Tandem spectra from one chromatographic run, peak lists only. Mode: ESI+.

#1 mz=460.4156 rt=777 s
No.|m/z|intensidade
1|81.0701|36
2|91.0543|193
3|93.0700|359
4|95.0857|57
5|107.0857|24
6|108.0809|31
7|109.0647|27
8|109.1014|22
9|110.0965|33
10|117.0700|29
11|119.0857|811
12|121.1012|28
13|125.0964|28
14|136.1123|1000
15|138.1280|55
16|151.1120|354
17|168.1385|410
18|428.3896|74

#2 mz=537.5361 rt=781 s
No.|m/z|intensidade
1|281.2951|290
2|282.2791|1000
3|299.3055|201
4|537.5351|72

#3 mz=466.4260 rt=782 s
No.|m/z|intensidade
1|91.0547|27
2|133.1021|32
3|168.1385|898
4|200.1647|1000

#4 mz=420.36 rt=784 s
No.|m/z|intensidade
1|80.9481|109
2|90.9767|144
3|158.9644|76
4|216.9231|108
5|226.9519|69
6|420.3630|1000

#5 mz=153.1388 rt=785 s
No.|m/z|intensidade
1|79.9968|9
2|88.0044|6
3|89.0021|179
4|98.0074|53
5|100.0143|8
6|101.0112|28
7|112.0180|45
8|117.9596|39
9|118.9677|7
10|135.9703|24
11|140.9756|16
12|153.1388|1000

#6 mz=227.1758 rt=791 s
No.|m/z|intensidade
1|83.0858|41
2|84.9599|33
3|100.1123|1000
4|209.1653|304
5|227.1760|423

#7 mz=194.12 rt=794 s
No.|m/z|intensidade
1|81.9356|12
2|82.9334|19
3|107.0493|50
4|111.9685|102
5|116.9487|21
6|117.9566|28
7|123.9700|12
8|129.9566|21
9|129.9792|35
10|130.0171|20
11|135.0442|579
12|141.9706|65
13|147.9672|25
14|152.9474|23
15|170.9579|28
16|170.9731|41
17|194.1178|1000

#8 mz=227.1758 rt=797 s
No.|m/z|intensidade
1|83.0858|43
2|100.1122|1000
3|209.1651|332
4|227.1758|425

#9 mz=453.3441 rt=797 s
No.|m/z|intensidade
1|83.0857|22
2|100.1121|255
3|111.0439|12
4|127.0866|12
5|128.0706|11
6|139.0867|31
7|182.1542|78
8|209.1651|302
9|210.1489|220
10|226.1915|127
11|227.1755|19
12|228.1603|24
13|326.2808|47
14|335.2469|19
15|336.2285|96
16|417.3229|11
17|435.3336|343
18|453.3438|1000

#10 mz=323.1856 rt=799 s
No.|m/z|intensidade
1|105.0700|100
2|119.0856|96
3|131.0856|107
4|145.1012|211
5|157.1014|136
6|159.1171|117
7|185.1326|160
8|199.1484|159
9|209.1331|112
10|227.1433|304
11|229.1591|101
12|231.1018|122
13|245.1539|510
14|255.1382|426
15|273.1486|1000
16|287.1642|100
17|291.1593|96
18|305.1746|143

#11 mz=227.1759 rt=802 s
No.|m/z|intensidade
1|83.0857|49
2|100.1122|1000
3|209.1651|318
4|227.1758|437

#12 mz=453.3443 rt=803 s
No.|m/z|intensidade
1|83.0856|23
2|100.1122|291
3|111.0445|22
4|128.0705|38
5|139.0868|40
6|140.0706|15
7|182.1540|99
8|209.1650|289
9|210.1490|245
10|226.1918|95
11|227.1758|20
12|228.1597|23
13|326.2800|51
14|335.2454|15
15|336.2285|89
16|417.3241|22
17|435.3334|327
18|453.3440|1000

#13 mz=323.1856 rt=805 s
No.|m/z|intensidade
1|93.0699|136
2|119.0857|139
3|131.0855|166
4|143.0854|165
5|145.1015|213
6|157.1016|174
7|171.1171|169
8|185.1333|237
9|189.0914|178
10|199.1489|131
11|227.1440|270
12|231.1024|163
13|231.1384|146
14|245.1174|169
15|245.1536|520
16|255.1381|501
17|273.1486|1000
18|305.1747|150

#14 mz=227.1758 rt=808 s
No.|m/z|intensidade
1|83.0858|46
2|100.1122|1000
3|209.1652|344
4|227.1758|472

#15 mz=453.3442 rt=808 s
No.|m/z|intensidade
1|83.0857|22
2|100.1122|207
3|111.0447|19
4|127.0868|16
5|128.0705|19
6|139.0869|28
7|140.0709|13
8|182.1542|61
9|209.1651|208
10|210.1492|183
11|226.1919|82
12|227.1761|15
13|228.1601|13
14|326.2809|38
15|336.2286|78
16|417.3228|14
17|435.3335|323
18|453.3442|1000

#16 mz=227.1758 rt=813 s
No.|m/z|intensidade
1|83.0857|39
2|100.1122|1000
3|209.1651|313
4|227.1758|456

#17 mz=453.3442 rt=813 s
No.|m/z|intensidade
1|83.0857|22
2|100.1122|295
3|111.0443|24
4|127.0863|11
5|128.0710|25
6|139.0869|40
7|182.1541|89
8|209.1652|293
9|210.1491|266
10|226.1918|101
11|227.1757|12
12|228.1601|25
13|326.2793|45
14|335.2441|10
15|336.2277|72
16|417.3214|10
17|435.3335|358
18|453.3442|1000

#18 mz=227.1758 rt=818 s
No.|m/z|intensidade
1|83.0857|43
2|100.1122|1000
3|209.1652|335
4|227.1757|464

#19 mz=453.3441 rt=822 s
No.|m/z|intensidade
1|100.1123|135
2|182.1545|38
3|205.0740|30
4|209.1649|220
5|210.1488|73
6|226.1933|40
7|336.2272|47
8|435.3337|325
9|453.3448|1000

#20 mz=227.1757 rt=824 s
No.|m/z|intensidade
1|83.0858|46
2|100.1122|1000
3|209.1652|298
4|227.1758|444

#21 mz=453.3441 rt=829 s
No.|m/z|intensidade
1|80.9480|20
2|100.1122|224
3|139.0867|24
4|182.1542|79
5|209.1648|157
6|210.1491|186
7|226.1924|39
8|336.2288|38
9|414.6952|23
10|435.3336|284
11|453.3440|1000

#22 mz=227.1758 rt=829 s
No.|m/z|intensidade
1|83.0857|46
2|100.1122|1000
3|209.1652|308
4|227.1758|432

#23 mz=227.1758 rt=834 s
No.|m/z|intensidade
1|83.0857|39
2|100.1122|1000
3|209.1651|320
4|227.1758|443

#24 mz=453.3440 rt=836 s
No.|m/z|intensidade
1|83.0857|39
2|100.1121|452
3|111.0444|32
4|127.0867|27
5|128.0707|50
6|139.0868|54
7|140.0705|22
8|182.1541|145
9|209.1651|415
10|210.1490|335
11|226.1917|135
12|227.1760|27
13|228.1593|32
14|326.2802|70
15|335.2440|19
16|336.2285|93
17|435.3334|353
18|453.3440|1000

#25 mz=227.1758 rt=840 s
No.|m/z|intensidade
1|83.0857|41
2|100.1122|1000
3|209.1651|324
4|227.1758|448

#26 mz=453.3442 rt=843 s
No.|m/z|intensidade
1|83.0857|9
2|100.1121|169
3|139.0866|22
4|182.1539|32
5|209.1655|208
6|210.1490|171
7|226.1916|79
8|227.1754|18
9|228.1611|10
10|236.9359|11
11|240.8961|9
12|268.0761|12
13|326.2805|37
14|336.2276|83
15|435.3333|392
16|435.3898|19
17|446.9404|11
18|453.3441|1000

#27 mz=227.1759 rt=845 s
No.|m/z|intensidade
1|83.0858|44
2|100.1122|1000
3|209.1652|286
4|227.1758|372

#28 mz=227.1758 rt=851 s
No.|m/z|intensidade
1|83.0857|47
2|100.1122|1000
3|209.1651|227
4|227.1757|248

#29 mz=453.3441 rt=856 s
No.|m/z|intensidade
1|100.1120|265
2|111.0446|19
3|128.0699|19
4|139.0866|26
5|156.9063|17
6|182.1542|70
7|193.8311|19
8|209.1649|302
9|210.1491|229
10|226.1920|96
11|227.1763|32
12|326.2818|31
13|331.9146|17
14|336.2289|125
15|358.4203|18
16|435.3340|331
17|453.3440|1000

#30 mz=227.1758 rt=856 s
No.|m/z|intensidade
1|83.0857|44
2|100.1122|1000
3|209.1652|308
4|227.1758|448

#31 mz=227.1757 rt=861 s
No.|m/z|intensidade
1|83.0858|42
2|100.1122|1000
3|209.1652|332
4|227.1758|516

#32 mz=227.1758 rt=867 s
No.|m/z|intensidade
1|83.0857|44
2|100.1122|1000
3|209.1652|292
4|227.1759|387

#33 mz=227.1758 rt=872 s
No.|m/z|intensidade
1|83.0858|41
2|100.1122|1000
3|209.1652|286
4|227.1758|389

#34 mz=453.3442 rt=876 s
No.|m/z|intensidade
1|100.1122|185
2|182.1544|56
3|209.1653|174
4|210.1492|204
5|254.8438|44
6|308.6845|54
7|336.2282|49
8|356.6577|45
9|435.3322|274
10|453.3438|1000

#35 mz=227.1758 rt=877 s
No.|m/z|intensidade
1|83.0858|41
2|100.1122|1000
3|209.1652|310
4|227.1758|411

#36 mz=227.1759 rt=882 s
No.|m/z|intensidade
1|83.0858|46
2|100.1122|1000
3|209.1651|304
4|227.1758|403

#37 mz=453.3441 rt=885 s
No.|m/z|intensidade
1|100.1121|292
2|141.0369|68
3|152.1031|58
4|182.1534|92
5|209.1656|270
6|210.1493|120
7|304.8606|56
8|347.0266|61
9|412.4716|74
10|435.3329|275
11|453.3440|1000

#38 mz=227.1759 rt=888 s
No.|m/z|intensidade
1|83.0858|54
2|100.1122|1000
3|209.1653|309
4|227.1759|452

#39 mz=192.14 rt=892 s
No.|m/z|intensidade
1|91.0542|26
2|100.0758|72
3|119.0493|1000
4|128.0197|24
5|133.0651|23
6|192.1384|889

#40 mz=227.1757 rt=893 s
No.|m/z|intensidade
1|83.0857|33
2|100.1122|1000
3|209.1652|326
4|227.1758|430

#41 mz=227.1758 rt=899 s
No.|m/z|intensidade
1|83.0858|37
2|100.1122|1000
3|209.1651|344
4|227.1758|480

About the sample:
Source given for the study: environmental samples
MS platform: Q Exactive
Preparation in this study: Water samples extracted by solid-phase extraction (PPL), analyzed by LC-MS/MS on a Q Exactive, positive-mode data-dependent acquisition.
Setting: coral reef, Moorea
Extract: solid-phase extraction (PPL)
Material: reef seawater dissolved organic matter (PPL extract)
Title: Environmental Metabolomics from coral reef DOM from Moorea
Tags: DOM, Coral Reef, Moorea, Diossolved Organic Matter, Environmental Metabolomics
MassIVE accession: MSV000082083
